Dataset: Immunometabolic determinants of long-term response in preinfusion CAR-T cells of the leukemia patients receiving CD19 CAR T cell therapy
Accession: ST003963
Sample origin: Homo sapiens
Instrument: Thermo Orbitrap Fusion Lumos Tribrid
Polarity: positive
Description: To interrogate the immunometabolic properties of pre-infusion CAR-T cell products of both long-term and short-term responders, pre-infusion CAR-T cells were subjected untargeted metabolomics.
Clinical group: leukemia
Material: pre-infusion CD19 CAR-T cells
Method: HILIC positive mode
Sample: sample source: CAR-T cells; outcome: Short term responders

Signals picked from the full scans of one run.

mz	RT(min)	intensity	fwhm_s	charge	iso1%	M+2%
272.1494	0.22	1.0e5	24	-	-	-
182.0813	0.24	1.6e5	47	-	-	-
147.1128	0.24	1.5e5	52	-	-	-
210.1602	0.24	9.4e4	4	-	-	-
417.1689	0.24	9.3e4	30	-	-	-
177.0910	0.24	8.9e4	7	-	-	-
249.1487	0.24	8.7e4	4	-	-	-
198.1489	0.25	5.0e5	47	-	-	-
300.2020	0.25	9.1e4	19	-	-	-
309.1698	0.25	8.7e4	5	-	-	-
222.1489	0.26	3.5e5	55	-	-	-
211.0104	0.26	1.2e5	14	-	-	-
374.2173	0.26	1.0e5	4	-	-	-
281.1748	0.26	9.5e4	10	-	-	-
237.1850	0.26	9.1e4	26	-	-	-
242.2116	0.26	8.8e4	9	-	-	-
139.9878	0.27	8.1e5	16	-	-	-
169.9859	0.27	1.1e5	39	-	-	-
154.0444	0.28	1.2e5	44	-	-	-
300.1807	0.28	9.5e4	24	-	-	-
182.1177	0.28	9.0e4	10	-	-	-
268.1546	0.28	8.9e4	8	-	-	-
295.2270	0.28	8.7e4	13	-	-	-
121.0638	0.29	1.6e5	9	-	-	-
151.9752	0.29	1.4e5	44	-	-	-
198.1125	0.29	9.3e4	47	-	-	-
214.9835	0.30	1.5e5	37	-	-	-
340.2845	0.30	1.2e5	30	-	-	-
252.0044	0.30	9.1e4	12	-	-	-
151.1230	0.30	8.7e4	12	-	-	-
123.0804	0.31	9.5e5	17	-	-	-
124.0523	0.31	5.7e5	20	-	-	-
141.9833	0.31	3.6e5	46	-	-	-
180.9817	0.31	1.4e5	41	-	-	-
231.1354	0.31	1.4e5	9	-	-	-
238.1439	0.31	1.1e5	18	-	-	-
192.1019	0.31	1.0e5	45	-	-	-
161.0960	0.31	8.5e4	36	-	-	-
126.1106	0.32	2.2e5	58	-	-	-
196.9949	0.32	1.4e5	39	-	-	-
232.9981	0.32	1.0e5	7	-	-	-
212.9970	0.32	9.1e4	3	-	-	-
210.0091	0.33	3.7e5	46	-	-	-
101.0790	0.33	1.8e5	53	-	-	-
223.1330	0.33	1.3e5	33	-	-	-
302.1964	0.33	1.2e5	20	-	-	-
170.9973	0.33	9.2e4	10	-	-	-
329.1578	0.33	9.1e4	5	-	-	-
330.1913	0.33	9.1e4	10	-	-	-
147.0553	0.34	1.3e5	47	-	-	-
108.0556	0.34	1.3e5	8	-	-	-
270.1459	0.34	1.3e5	7	-	-	-
162.1026	0.34	1.2e5	6	-	-	-
253.1434	0.34	1.2e5	24	-	-	-
256.1305	0.34	9.4e4	7	-	-	-
269.1383	0.35	9.6e4	27	-	-	-
283.1751	0.36	9.4e4	34	-	-	-
123.0803	0.37	8.7e5	6	-	-	-
412.3422	0.37	9.5e4	26	-	-	-
332.1705	0.37	9.4e4	15	-	-	-
398.9638	0.37	9.3e4	17	-	-	-
171.0764	0.37	9.1e4	11	-	-	-
289.2568	0.38	1.9e5	42	-	-	-
137.1073	0.38	1.0e5	14	-	-	-
225.1486	0.38	9.4e4	7	-	-	-
330.2640	0.39	1.0e5	13	-	-	-
127.0750	0.39	9.0e4	6	-	-	-
269.1748	0.39	1.1e5	40	-	-	-
612.1821	0.39	9.7e4	13	-	-	-
86.0838	0.40	2.2e5	8	-	-	-
186.1489	0.40	1.2e5	40	-	-	-
256.9159	0.40	1.0e5	24	-	-	-
223.1187	0.40	9.7e4	4	-	-	-
327.1801	0.40	9.3e4	9	-	-	-
256.1545	0.40	9.2e4	4	-	-	-
402.9878	0.42	1.7e5	43	-	-	-
361.9613	0.42	1.4e5	44	-	-	-
114.0742	0.42	1.2e5	8	-	-	-
121.0638	0.42	1.2e5	4	-	-	-
125.0841	0.42	1.1e5	4	-	-	-
374.2172	0.42	9.7e4	6	-	-	-
216.9792	0.42	9.7e4	5	-	-	-
156.0768	0.42	9.2e4	8	-	-	-
115.9640	0.42	9.0e4	21	-	-	-
113.1072	0.44	8.4e5	2	1	9	-
344.2279	0.44	1.0e5	29	-	-	-
352.1422	0.44	9.7e4	25	-	-	-
288.1806	0.44	9.5e4	16	-	-	-
74.0982	0.45	3.1e5	5	-	-	-
74.0993	0.45	1.9e5	2	-	-	-
165.9828	0.47	2.1e5	46	-	-	-
239.1279	0.47	1.1e5	44	-	-	-
169.1699	0.47	1.0e5	16	-	-	-
185.1285	0.47	9.8e4	13	-	-	-
332.2069	0.47	8.5e4	16	-	-	-
225.9219	0.48	1.4e5	38	-	-	-
75.0997	0.49	8.7e5	30	-	-	-
113.1073	0.49	8.5e5	5	-	-	-
167.9863	0.49	4.2e5	46	-	-	-
268.1546	0.49	9.8e4	5	-	-	-
142.0863	0.49	9.5e4	11	-	-	-
197.1537	0.49	9.5e4	10	-	-	-
271.0144	0.49	8.9e4	30	-	-	-
123.0802	0.50	8.9e5	6	-	-	-
270.2792	0.51	9.9e4	18	-	-	-
156.0768	0.51	1.2e5	5	-	-	-
90.0913	0.51	1.0e5	38	-	-	-
197.0007	0.51	8.5e4	5	-	-	-
112.0869	0.52	7.4e5	2	-	-	-
136.0869	0.52	6.4e5	2	-	-	-
151.0977	0.52	5.9e5	2	-	-	-
149.0822	0.52	5.3e5	2	-	-	-
137.0821	0.52	4.5e5	2	-	-	-
190.1088	0.52	4.5e5	3	-	-	-
76.0393	0.52	4.0e5	5	-	-	-
119.0815	0.52	3.8e5	4	-	-	-
96.0556	0.52	3.4e5	3	-	-	-
86.0838	0.52	3.2e5	5	-	-	-
175.0978	0.52	2.6e5	4	-	-	-
165.0771	0.52	2.5e5	3	-	-	-
188.0930	0.52	2.3e5	3	-	-	-
108.0556	0.52	1.6e5	11	-	-	-
121.0760	0.52	1.5e5	11	-	-	-
152.0819	0.52	1.4e5	19	-	-	-
125.0841	0.52	1.4e5	3	-	-	-
215.1035	0.52	1.2e5	6	-	-	-
223.1187	0.52	1.1e5	4	-	-	-
184.1082	0.52	1.1e5	30	-	-	-
168.1132	0.52	1.0e5	23	-	-	-
172.0968	0.53	1.0e5	14	-	-	-
114.0913	0.54	9.9e5	10	-	-	-
211.9972	0.54	1.3e5	37	-	-	-
209.0130	0.55	6.7e5	45	-	-	-
74.0985	0.55	3.3e5	6	-	-	-
168.9825	0.55	2.8e5	46	-	-	-
169.9660	0.55	1.6e5	46	-	-	-
380.2643	0.55	1.1e5	46	-	-	-
167.9985	0.55	1.1e5	37	-	-	-
155.9743	0.55	9.8e4	12	-	-	-
213.1122	0.55	9.2e4	12	-	-	-
182.1289	0.55	9.0e4	9	-	-	-
415.9735	0.55	8.7e4	14	-	-	-
150.0914	0.56	1.9e5	58	-	-	-
123.0803	0.57	8.8e5	4	-	-	-
250.0253	0.57	6.3e5	47	-	-	-
110.0600	0.57	2.0e5	47	-	-	-
186.9932	0.57	2.0e5	46	-	-	-
196.1261	0.57	1.5e5	30	-	-	-
173.1284	0.57	1.5e5	34	-	-	-
139.0947	0.57	1.1e5	26	-	-	-
272.1494	0.57	1.0e5	21	-	-	-
240.1960	0.57	9.0e4	19	-	-	-
202.1437	0.57	8.8e4	10	-	-	-
211.9932	0.58	3.9e5	46	-	-	-
151.0866	0.58	1.8e5	48	-	-	-
187.1078	0.58	1.6e5	34	-	-	-
180.1383	0.58	1.2e5	52	-	-	-
392.2280	0.58	1.2e5	46	-	-	-
310.9186	0.58	1.1e5	38	-	-	-
184.1332	0.58	9.2e4	5	-	-	-
266.1389	0.58	8.6e4	9	-	-	-
185.9971	0.59	1.1e5	43	-	-	-
242.2116	0.59	1.1e5	23	-	-	-
208.9986	0.60	2.6e5	47	-	-	-
179.1180	0.60	2.4e5	47	-	-	-
250.1439	0.60	1.7e5	47	-	-	-
194.0054	0.60	1.6e5	42	-	-	-
412.3423	0.60	1.1e5	13	-	-	-
230.1395	0.60	1.1e5	10	-	-	-
202.0885	0.60	1.1e5	8	-	-	-
176.1060	0.60	1.1e5	9	-	-	-
169.1335	0.60	9.9e4	7	-	-	-
101.0345	0.61	3.7e5	5	-	-	-
214.9879	0.61	1.1e5	29	-	-	-
113.1073	0.63	9.6e5	7	1	8	-
123.0802	0.63	7.7e5	2	-	-	-
335.0108	0.63	5.8e5	2	-	-	-
151.0754	0.63	1.0e5	24	-	-	-
213.1484	0.63	9.6e4	30	-	-	-
281.9939	0.63	9.0e4	11	-	-	-
151.1230	0.63	8.6e4	10	-	-	-
161.0821	0.64	4.5e5	2	-	-	-
96.0682	0.64	3.1e5	2	-	-	-
200.1282	0.64	1.7e5	46	-	-	-
100.0505	0.64	1.3e5	10	-	-	-
126.0549	0.64	1.1e5	12	-	-	-
262.1915	0.64	1.0e5	37	-	-	-
137.1073	0.64	9.2e4	12	-	-	-
127.0749	0.64	8.6e4	10	-	-	-
184.0016	0.66	2.3e5	45	-	-	-
290.1055	0.66	1.2e5	45	-	-	-
324.2018	0.66	8.9e4	15	-	-	-
123.0802	0.67	1.0e6	6	-	-	-
138.0913	0.67	9.8e5	44	-	-	-
93.0213	0.67	8.6e5	40	-	-	-
196.1332	0.67	2.5e5	61	-	-	-
165.1022	0.67	1.1e5	43	-	-	-
204.1382	0.67	1.1e5	49	-	-	-
156.1019	0.67	1.1e5	42	-	-	-
310.1313	0.67	9.8e4	4	-	-	-
